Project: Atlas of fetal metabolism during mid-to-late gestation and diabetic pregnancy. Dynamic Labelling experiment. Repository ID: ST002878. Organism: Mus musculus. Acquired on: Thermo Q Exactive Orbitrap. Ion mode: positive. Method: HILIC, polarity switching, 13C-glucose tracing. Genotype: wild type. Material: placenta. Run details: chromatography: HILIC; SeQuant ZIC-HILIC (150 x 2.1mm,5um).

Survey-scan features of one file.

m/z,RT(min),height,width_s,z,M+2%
103.087,17.49,2.6e3,27,-,-
218.936,17.55,4.9e3,134,-,-
126.054,17.55,4.5e3,34,-,-
188.128,17.55,4.0e3,95,-,-
264.889,17.55,3.6e3,27,-,-
542.814,17.55,3.5e3,20,-,-
151.075,17.55,2.8e3,31,-,-
164.920,17.61,4.3e3,158,-,-
206.089,17.61,4.2e3,24,-,-
117.091,17.61,2.9e3,34,-,-
223.980,17.61,2.4e3,24,-,-
153.066,17.66,3.5e3,64,-,-
445.119,17.66,3.3e3,61,-,-
182.117,17.66,3.0e3,51,-,-
158.096,17.66,2.6e3,27,-,-
88.076,17.72,9.6e4,24,-,-
128.948,17.72,4.8e3,94,-,-
404.858,17.72,4.3e3,128,-,-
139.123,17.72,3.4e3,60,-,-
300.909,17.72,3.3e3,17,-,-
81.045,17.72,3.1e3,92,-,-
290.853,17.72,3.1e3,37,-,-
137.060,17.72,2.7e3,27,-,-
112.076,17.77,6.7e3,27,-,-
344.890,17.77,4.0e3,27,-,-
212.130,17.77,3.7e3,37,-,-
209.060,17.77,3.6e3,128,-,-
375.188,17.77,3.5e3,57,-,-
400.856,17.83,1.4e4,231,-,-
240.918,17.83,4.3e3,164,-,-
128.958,17.83,4.2e3,34,-,-
326.881,17.83,4.1e3,93,-,-
352.936,17.83,3.3e3,30,-,-
95.061,17.89,1.1e5,30,-,-
240.930,17.89,1.1e4,228,-,-
224.881,17.89,6.3e3,128,-,-
113.109,17.89,3.7e3,60,-,-
93.070,17.89,3.4e3,78,-,-
99.044,17.89,3.3e3,57,-,-
379.873,17.89,3.2e3,54,-,-
472.834,17.89,3.0e3,27,-,-
151.086,17.89,2.9e3,30,-,-
184.889,17.94,8.1e3,137,-,-
544.804,17.94,4.7e3,194,-,-
240.943,17.94,3.7e3,27,-,-
92.071,17.94,3.4e3,63,-,-
112.076,18.00,7.3e3,37,-,-
126.055,18.00,4.7e3,53,-,-
195.138,18.00,4.2e3,30,-,-
96.045,18.00,3.7e3,105,-,-
244.190,18.00,2.6e3,27,-,-
88.076,18.05,9.4e4,20,-,-
256.058,18.05,6.6e3,254,-,-
262.143,18.05,4.1e3,57,-,-
277.179,18.05,2.7e3,27,-,-
212.033,18.11,4.1e4,316,1,-
112.109,18.11,5.0e3,17,-,-
263.082,18.11,3.8e3,50,-,-
141.066,18.11,3.7e3,98,-,-
140.107,18.11,3.4e3,47,-,-
184.073,18.11,3.2e3,30,-,-
130.123,18.11,3.2e3,44,-,-
138.066,18.11,3.0e3,74,-,-
186.149,18.11,2.9e3,37,-,-
240.170,18.16,4.3e3,115,-,-
152.107,18.16,3.7e3,79,-,-
132.102,18.16,3.7e3,40,-,-
187.096,18.16,3.0e3,37,-,-
522.822,18.16,2.8e3,34,-,-
171.101,18.22,5.1e3,77,-,-
138.091,18.22,3.7e3,34,-,-
119.086,18.28,7.1e3,82,-,-
220.925,18.28,5.1e3,227,-,-
159.076,18.28,3.4e3,37,-,-
244.133,18.28,2.9e3,30,-,-
224.127,18.33,3.3e3,107,-,-
99.081,18.33,2.5e3,27,-,-
163.039,18.39,4.0e3,163,-,-
462.856,18.39,3.4e3,77,-,-
299.956,18.39,2.7e3,27,-,-
95.061,18.50,1.1e5,57,-,-
271.226,18.50,2.9e3,16,-,-
181.097,18.50,2.7e3,30,-,-
279.101,18.50,2.6e3,23,-,-
422.864,18.56,1.6e4,381,-,-
444.846,18.56,1.1e4,168,-,-
460.822,18.56,9.7e3,234,-,-
439.840,18.56,5.0e3,307,-,-
234.089,18.56,4.9e3,33,-,-
300.884,18.56,4.3e3,207,-,-
97.040,18.56,3.4e3,67,-,-
146.117,18.56,3.2e3,33,-,-
278.202,18.61,3.0e3,33,-,-
112.075,18.66,6.4e3,20,-,-
200.938,18.66,4.1e3,158,-,-
300.909,18.66,4.0e3,119,-,-
482.803,18.66,3.4e3,63,-,-
594.806,18.66,3.3e3,46,-,-
166.975,18.72,2.5e4,231,-,-
300.897,18.72,1.6e4,316,-,-
362.897,18.72,1.5e4,385,-,-
240.943,18.72,3.9e3,26,-,-
375.188,18.72,3.5e3,43,-,-
88.076,18.77,9.5e4,20,-,-
378.874,18.77,1.9e4,381,-,-
212.078,18.77,8.6e3,175,-,-
112.108,18.77,5.1e3,62,-,-
440.874,18.77,4.1e3,56,-,-
212.072,18.77,3.9e3,57,-,-
774.775,18.77,3.3e3,26,-,-
316.870,18.77,3.2e3,23,-,-
79.025,18.77,3.2e3,33,-,-
402.880,18.77,2.6e3,20,-,-
131.162,18.77,2.6e3,33,-,-
140.107,18.83,3.1e3,23,-,-
185.153,18.88,4.1e3,156,-,-
225.123,18.88,3.8e3,157,-,-
173.092,18.88,3.6e3,167,-,-
462.856,18.88,3.0e3,20,-,-
360.863,18.94,1.5e4,378,-,-
159.076,18.94,4.0e3,66,-,-
206.089,18.94,3.6e3,92,-,-
181.086,18.94,3.0e3,29,-,-
168.138,18.94,2.6e3,42,-,-
95.061,18.99,1.1e5,33,-,-
200.164,18.99,4.5e3,33,-,-
663.966,18.99,3.1e3,33,-,-
240.123,18.99,2.8e3,13,-,-
197.117,18.99,2.7e3,23,-,-
222.945,18.99,2.7e3,16,-,-
232.165,19.04,1.3e4,72,-,-
117.102,19.04,8.7e3,103,-,-
126.055,19.04,4.8e3,62,-,-
262.143,19.04,3.5e3,20,-,-
394.889,19.04,3.4e3,26,-,-
185.117,19.04,3.4e3,23,-,-
202.068,19.10,1.6e4,385,-,-
227.102,19.10,4.5e3,260,-,-
410.017,19.10,4.2e3,49,-,-
100.979,19.10,3.3e3,56,-,-
99.044,19.10,2.9e3,20,-,-
438.840,19.15,2.2e4,364,-,-
314.237,19.15,3.9e3,33,-,-
264.159,19.15,3.2e3,29,-,-
285.180,19.15,3.2e3,23,-,-
195.138,19.21,4.4e3,96,-,-
112.109,19.21,4.0e3,39,-,-
188.128,19.21,3.8e3,79,-,-
298.959,19.21,3.4e3,43,-,-
431.890,19.21,3.1e3,26,-,-
88.076,19.26,9.9e4,33,-,-
109.101,19.26,4.7e4,86,-,-
396.915,19.26,5.3e3,155,-,-
313.933,19.26,3.4e3,23,-,-
186.149,19.26,3.3e3,56,-,-
216.095,19.26,3.2e3,23,-,-
283.282,19.26,2.7e3,20,-,-
152.070,19.32,4.3e3,76,-,-
569.955,19.32,3.6e3,23,-,-
215.016,19.32,3.5e3,26,-,-
108.045,19.32,2.9e3,29,-,-
308.217,19.37,8.6e3,82,-,-
212.075,19.37,6.3e3,89,-,-
263.082,19.37,3.8e3,46,-,-
155.118,19.37,3.3e3,53,-,-
377.933,19.37,3.2e3,30,-,-
438.883,19.37,3.2e3,33,-,-
137.060,19.37,3.1e3,30,-,-
256.263,19.43,4.5e3,267,-,-
260.943,19.43,3.6e3,36,-,-
116.107,19.43,3.4e3,92,-,-
203.052,19.48,5.3e3,374,-,-
534.840,19.48,3.8e3,79,-,-
375.903,19.54,1.2e4,334,-,-
110.072,19.54,4.2e3,76,-,-
89.071,19.54,3.9e3,146,-,-
279.101,19.54,2.7e3,30,-,-
119.040,19.60,5.2e4,143,-,-
129.127,19.60,3.7e3,53,-,-
137.071,19.60,3.2e3,46,-,-
182.118,19.60,3.1e3,17,-,-
379.873,19.71,4.6e3,82,-,-
440.837,19.71,3.5e3,20,-,-
168.102,19.71,3.3e3,23,-,-
124.097,19.71,3.3e3,40,-,-
277.179,19.71,2.7e3,102,-,-
218.948,19.76,4.8e4,392,-,-
297.925,19.76,8.5e3,354,-,-
240.943,19.76,4.3e3,63,-,-
126.055,19.76,3.6e3,33,-,-
115.964,19.82,7.7e3,303,-,-
278.915,19.82,7.6e3,323,-,-
112.076,19.82,7.0e3,76,-,-
212.074,19.82,6.9e3,60,-,-
212.117,19.82,5.8e3,86,-,-
95.061,19.87,1.1e5,76,-,-
382.876,19.87,4.9e3,270,-,-
112.116,19.87,4.3e3,49,-,-
376.837,19.93,3.2e3,20,-,-
262.143,19.93,2.8e3,23,-,-
